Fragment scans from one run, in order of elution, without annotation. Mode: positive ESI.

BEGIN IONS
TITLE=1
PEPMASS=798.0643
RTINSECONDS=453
184.0732 100
185.0757 11
784.5719 3
785.6513 5
788.6146 40
789.6157 49
790.6199 15
END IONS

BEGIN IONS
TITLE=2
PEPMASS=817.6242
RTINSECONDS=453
184.0724 39
185.0753 5
758.5232 6
758.5976 5
759.5724 74
759.6298 100
788.6099 4
810.5838 4
END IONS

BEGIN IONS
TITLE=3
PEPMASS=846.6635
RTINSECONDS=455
184.0735 10
788.6141 100
846.6613 21
END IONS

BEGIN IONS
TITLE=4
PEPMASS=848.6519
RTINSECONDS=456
184.0736 14
789.6176 3
790.6212 23
848.6519 100
END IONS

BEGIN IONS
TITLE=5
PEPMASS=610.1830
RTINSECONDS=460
147.0659 1
221.0832 8
266.9996 7
281.0506 8
285.0092 1
299.0584 2
311.2557 3
313.2734 13
326.9627 2
337.2737 10
339.2877 4
355.0684 42
371.1054 2
400.9821 6
415.0418 3
489.0534 1
575.5027 34
577.1268 2
593.5101 2
610.1818 100
END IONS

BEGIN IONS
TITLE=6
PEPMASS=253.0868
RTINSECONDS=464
59.0636 39
116.9681 70
134.9797 4
195.0365 100
253.0900 8
END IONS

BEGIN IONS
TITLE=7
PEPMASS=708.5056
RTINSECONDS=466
439.2089 5
495.2413 3
495.2611 12
495.2801 2
551.3292 20
607.3882 19
607.4088 6
663.4507 61
667.2394 11
667.2727 5
708.5089 100
END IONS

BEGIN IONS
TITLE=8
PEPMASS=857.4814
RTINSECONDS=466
184.0730 19
195.0363 20
799.6577 100
857.4801 42
END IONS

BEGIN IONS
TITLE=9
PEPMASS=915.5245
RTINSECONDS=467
59.0636 3
195.0341 10
253.0884 23
721.5018 100
800.6705 4
833.5879 6
855.5633 3
857.5314 4
857.6406 6
END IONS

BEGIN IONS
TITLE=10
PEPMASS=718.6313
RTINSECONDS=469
83.0880 2
100.1129 29
184.0739 33
185.0769 2
319.1998 1
603.5331 2
629.2496 2
641.5146 2
658.4835 10
718.6226 100
END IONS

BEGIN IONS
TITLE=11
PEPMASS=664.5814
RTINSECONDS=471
195.0432 5
309.2807 7
311.2914 5
383.1293 6
384.1424 16
440.1919 6
440.2191 8
495.2628 48
496.2584 76
551.3072 12
551.3294 7
552.3124 14
552.3354 69
608.3959 100
629.5140 4
646.5997 26
646.6177 5
647.5486 7
647.5654 12
END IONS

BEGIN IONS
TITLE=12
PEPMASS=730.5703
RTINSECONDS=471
184.0773 1
294.3122 2
307.2921 3
339.2888 40
392.2894 20
462.2941 2
589.5530 14
730.5733 100
END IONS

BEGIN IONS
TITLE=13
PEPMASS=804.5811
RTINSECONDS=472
124.9985 2
184.0733 40
185.0772 5
186.0786 2
322.3477 2
385.2750 22
420.3216 15
621.4816 7
638.5775 4
663.5596 7
663.5997 2
736.5621 2
745.4740 7
746.6017 56
750.5495 2
750.5797 3
762.5878 2
772.6300 3
773.6453 8
787.6422 2
787.6820 8
788.6465 2
794.5932 6
795.5967 2
795.6265 3
799.6585 9
804.5806 100
END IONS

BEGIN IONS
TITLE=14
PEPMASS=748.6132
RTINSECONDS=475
184.0721 17
607.5643 18
748.6174 100
END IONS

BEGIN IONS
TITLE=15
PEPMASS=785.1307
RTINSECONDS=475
184.0728 26
252.2706 3
264.2683 37
282.2814 6
586.5869 13
586.6044 5
588.6016 6
604.5988 50
622.6079 3
766.6511 100
767.6566 11
END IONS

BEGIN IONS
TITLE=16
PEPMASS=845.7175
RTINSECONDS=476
184.0730 16
787.6662 100
845.7173 16
END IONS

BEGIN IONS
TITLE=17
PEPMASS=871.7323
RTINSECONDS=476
184.0735 14
813.6819 100
871.7316 13
END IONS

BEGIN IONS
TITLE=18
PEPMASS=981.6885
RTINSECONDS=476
184.0729 12
787.6655 100
981.6902 23
END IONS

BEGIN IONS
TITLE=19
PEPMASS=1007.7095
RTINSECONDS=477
184.0735 12
813.6826 100
1007.7074 21
END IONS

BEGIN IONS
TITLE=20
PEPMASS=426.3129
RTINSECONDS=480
59.0636 2
101.0755 1
162.9448 4
162.9539 2
180.9599 3
240.0288 1
264.2724 3
294.1949 2
409.2755 15
417.3098 8
426.3179 100
END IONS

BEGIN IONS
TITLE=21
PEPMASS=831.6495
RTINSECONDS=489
59.0626 4
184.0726 74
185.0693 4
186.0785 7
195.0341 8
253.0898 16
633.6262 3
643.5167 3
650.6473 16
651.6495 36
668.6411 12
668.6729 4
669.6623 100
773.5804 6
773.6374 63
790.6169 4
811.6402 4
813.6659 12
813.6840 4
823.6582 4
823.6906 4
824.6872 12
825.6481 4
826.6444 10
827.7014 4
827.7358 5
828.6740 5
END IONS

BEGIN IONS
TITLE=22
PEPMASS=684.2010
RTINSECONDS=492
207.0318 1
221.0835 3
225.0412 1
266.9976 1
281.0514 3
295.1065 1
341.0170 13
355.0701 9
359.0285 2
400.9832 1
429.0889 24
489.0622 1
684.2002 100
END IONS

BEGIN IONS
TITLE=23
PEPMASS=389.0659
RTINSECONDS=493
116.9680 24
195.0357 100
371.0535 19
389.0647 6
END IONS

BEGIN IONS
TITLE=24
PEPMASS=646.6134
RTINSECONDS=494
262.2516 18
264.2682 15
280.2617 3
610.5851 9
628.5963 100
646.6062 20
END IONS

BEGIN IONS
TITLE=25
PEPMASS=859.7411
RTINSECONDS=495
184.0730 15
801.6782 100
859.7321 14
END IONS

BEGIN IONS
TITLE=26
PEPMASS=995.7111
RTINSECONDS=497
184.0732 12
801.6818 100
995.7087 24
END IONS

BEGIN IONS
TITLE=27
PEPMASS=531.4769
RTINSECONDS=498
59.0636 25
107.0492 17
149.0564 49
163.1180 12
167.0699 52
237.0791 40
253.0898 10
273.1856 5
411.0375 13
419.3479 100
471.0928 21
475.3879 24
475.4220 73
531.4777 63
END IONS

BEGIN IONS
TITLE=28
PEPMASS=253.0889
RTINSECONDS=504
59.0633 38
116.9683 63
134.9789 6
195.0360 100
253.0889 11
END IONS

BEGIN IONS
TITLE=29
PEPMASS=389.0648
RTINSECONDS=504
116.9683 26
195.0358 100
371.0530 19
389.0673 6
END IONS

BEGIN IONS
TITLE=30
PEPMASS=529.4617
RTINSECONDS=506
57.0747 2
147.0437 13
165.0542 22
203.1067 5
221.1155 31
259.1696 36
259.1983 1
277.1796 7
415.9679 2
473.3904 9
473.4238 2
512.3326 1
512.3514 2
512.4710 7
529.4586 100
END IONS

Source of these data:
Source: Homo sapiens
Study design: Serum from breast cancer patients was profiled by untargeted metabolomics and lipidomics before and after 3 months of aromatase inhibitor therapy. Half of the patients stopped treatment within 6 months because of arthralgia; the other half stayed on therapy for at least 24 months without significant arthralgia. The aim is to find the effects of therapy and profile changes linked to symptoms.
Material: serum
Clinical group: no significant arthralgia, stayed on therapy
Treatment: before aromatase inhibitor therapy
Method: positive mode
Time: baseline
Title: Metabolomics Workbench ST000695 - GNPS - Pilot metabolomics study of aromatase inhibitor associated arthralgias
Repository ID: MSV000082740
